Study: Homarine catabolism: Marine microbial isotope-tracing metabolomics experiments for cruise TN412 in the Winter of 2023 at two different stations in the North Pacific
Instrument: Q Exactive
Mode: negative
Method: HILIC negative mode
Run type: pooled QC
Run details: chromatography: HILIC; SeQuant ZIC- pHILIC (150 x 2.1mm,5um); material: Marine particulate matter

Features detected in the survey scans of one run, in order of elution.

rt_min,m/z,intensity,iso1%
18.51,157.011,4.4e4,-
18.51,212.877,4.0e4,-
18.53,91.029,2.5e5,-
18.53,132.056,2.0e5,-
18.53,148.051,1.7e5,-
18.53,68.013,1.7e5,-
18.53,65.013,1.6e5,-
18.53,145.051,1.5e5,-
18.53,92.024,1.4e5,-
18.53,136.051,1.3e5,-
18.53,122.035,1.3e5,-
18.53,120.056,1.2e5,-
18.53,163.062,1.0e5,-
18.53,105.045,8.7e4,-
18.53,134.035,8.6e4,-
18.53,95.024,7.8e4,-
18.53,130.040,7.4e4,-
18.53,81.045,7.3e4,-
18.53,118.040,7.2e4,-
18.53,123.055,6.5e4,-
18.53,107.024,6.4e4,-
18.53,121.040,6.4e4,-
18.53,150.067,6.3e4,-
18.53,82.040,5.7e4,-
18.53,328.925,5.5e4,-
18.53,93.008,5.2e4,-
18.53,111.055,4.8e4,-
18.53,138.066,3.4e4,-
18.54,108.019,4.1e4,-
18.56,115.920,3.4e4,-
18.56,136.948,2.5e4,-
18.57,95.979,4.2e4,-
18.57,314.886,3.3e4,-
18.59,121.051,6.6e4,-
18.59,61.004,5.6e4,-
18.59,328.879,5.1e4,-
18.59,224.930,4.5e4,-
18.59,235.121,3.4e4,-
18.59,211.278,2.9e4,-
18.60,61.017,5.6e4,-
18.62,133.051,4.7e4,-
18.62,226.927,2.5e4,-
18.64,262.908,9.4e4,-
18.64,61.005,5.5e4,-
18.65,61.027,6.7e4,-
18.65,200.957,5.7e4,-
18.65,212.131,3.9e4,-
18.65,78.958,3.8e4,-
18.65,137.035,3.1e4,-
18.67,146.965,3.4e4,-
18.68,214.082,1.3e5,-
18.68,180.958,5.1e4,-
18.68,256.237,3.9e4,-
18.68,124.090,2.2e4,-
18.70,256.891,3.2e4,-
18.70,337.906,2.9e4,-
18.70,124.044,2.7e4,-
18.72,194.952,5.9e4,-
18.72,61.004,4.6e4,-
18.73,290.903,3.5e4,-
18.75,224.930,4.5e4,-
18.75,110.035,4.3e4,-
18.75,314.886,3.4e4,-
18.75,154.971,3.4e4,-
18.75,258.882,3.4e4,-
18.76,122.035,6.6e4,-
18.78,132.056,1.5e5,-
18.78,254.919,8.1e4,-
18.78,140.965,5.2e4,-
18.78,157.051,3.1e4,-
18.79,137.940,2.3e5,-
18.79,184.938,1.0e5,-
18.79,131.035,4.0e4,-
18.79,118.926,3.9e4,-
18.79,264.899,2.9e4,-
18.81,204.913,5.1e4,-
18.81,109.941,4.8e4,-
18.81,156.939,3.6e4,-
18.81,125.035,2.9e4,-
18.84,136.948,2.8e4,-
18.84,133.032,2.2e4,-
18.86,156.942,2.1e5,-
18.86,61.017,1.3e5,-
18.86,139.937,4.1e4,-
18.86,337.907,2.9e4,-
18.89,61.017,6.5e4,-
18.90,228.932,1.4e5,-
18.90,93.008,3.9e4,-
18.90,90.009,3.9e4,-
18.90,244.906,3.4e4,-
18.90,256.236,3.1e4,-
18.92,160.964,2.2e4,-
18.94,172.007,2.2e4,-
18.95,157.011,5.2e4,-
18.95,61.037,4.6e4,-
18.95,107.043,3.1e4,-
18.95,138.067,2.6e4,-
18.97,176.941,3.6e4,-
18.98,105.045,5.5e4,-
18.98,82.040,3.1e4,-
19.00,134.985,4.6e4,-
19.00,212.877,3.2e4,-
19.00,211.278,2.9e4,-
19.02,82.960,2.7e4,-
19.03,61.017,1.5e5,-
19.03,122.035,3.6e4,-
19.05,337.906,2.9e4,-
19.05,226.928,2.7e4,-
19.06,96.008,2.9e4,-
19.08,422.795,4.6e4,-
19.09,123.055,3.4e4,-
19.11,61.027,7.7e4,-
19.11,61.004,5.8e4,-
19.11,146.920,4.0e4,-
19.13,294.850,5.8e4,-
19.13,380.822,4.7e4,-
19.13,360.846,4.7e4,-
19.14,322.849,1.0e5,-
19.14,320.853,7.5e4,-
19.14,257.865,6.5e4,-
19.14,403.793,4.9e4,-
19.14,414.785,4.8e4,-
19.14,424.787,4.7e4,-
19.14,283.629,3.9e4,-
19.16,279.848,5.9e4,-
19.16,388.821,5.1e4,-
19.17,250.871,6.4e4,-
19.19,280.861,2.2e5,-
19.19,78.958,1.7e5,-
19.19,478.791,1.4e5,-
19.19,500.774,1.4e5,-
19.19,358.839,1.1e5,-
19.19,268.857,8.6e4,-
19.19,261.862,7.1e4,-
19.19,544.738,7.0e4,-
19.19,536.844,4.9e4,-
19.19,546.713,4.2e4,-
19.19,332.829,4.1e4,-
19.19,524.731,4.0e4,-
19.19,276.848,3.8e4,-
19.19,98.955,3.8e4,-
19.19,82.960,3.0e4,-
19.19,402.805,2.7e4,-
19.20,522.755,1.2e5,-
19.20,240.896,8.1e4,-
19.20,118.926,3.3e4,-
19.20,337.907,3.2e4,-
19.24,316.832,8.1e4,-
19.24,276.839,6.3e4,-
19.24,211.278,4.3e4,-
19.24,123.901,2.5e4,-
19.25,61.027,7.5e4,-
19.25,271.865,4.7e4,-
19.25,96.008,2.7e4,-
19.28,256.236,3.7e4,-
19.33,81.045,3.3e4,-
19.39,131.082,2.6e4,-
19.41,252.999,4.2e4,-
19.41,226.926,3.4e4,-
19.41,93.008,2.8e4,-
19.41,109.941,2.8e4,-
19.41,88.987,2.2e4,-
19.42,61.017,1.3e5,-
19.44,80.916,3.1e4,-
19.44,96.987,2.3e4,-
19.44,178.934,2.2e4,-
19.46,224.930,2.4e4,-
19.46,256.891,2.2e4,-
19.47,78.918,3.3e4,-
19.49,165.019,2.8e4,-
19.50,328.925,4.6e4,-
19.54,173.104,7.8e4,-
19.54,224.906,3.6e4,-
19.54,192.910,3.3e4,-
19.57,204.913,3.0e4,-
19.58,157.011,4.0e4,-
19.60,61.004,4.2e4,-
19.60,152.917,2.8e4,-
19.61,61.008,3.2e4,-
19.61,215.010,3.0e4,-
19.63,91.029,2.1e5,-
19.63,68.013,1.3e5,-
19.63,92.024,1.2e5,-
19.63,210.059,1.0e5,-
19.63,82.029,9.3e4,-
19.63,82.040,7.3e4,-
19.63,65.997,7.2e4,-
19.63,150.066,6.6e4,-
19.63,125.035,5.3e4,-
19.63,111.055,5.2e4,-
19.63,138.066,4.9e4,-
19.63,124.051,4.7e4,-
19.63,95.979,4.2e4,-
19.63,109.941,3.5e4,-
19.63,111.019,3.4e4,-
19.63,87.019,3.2e4,-
19.63,94.029,2.9e4,-
19.65,132.056,2.2e5,-
19.65,145.051,1.3e5,-
19.65,122.035,1.0e5,-
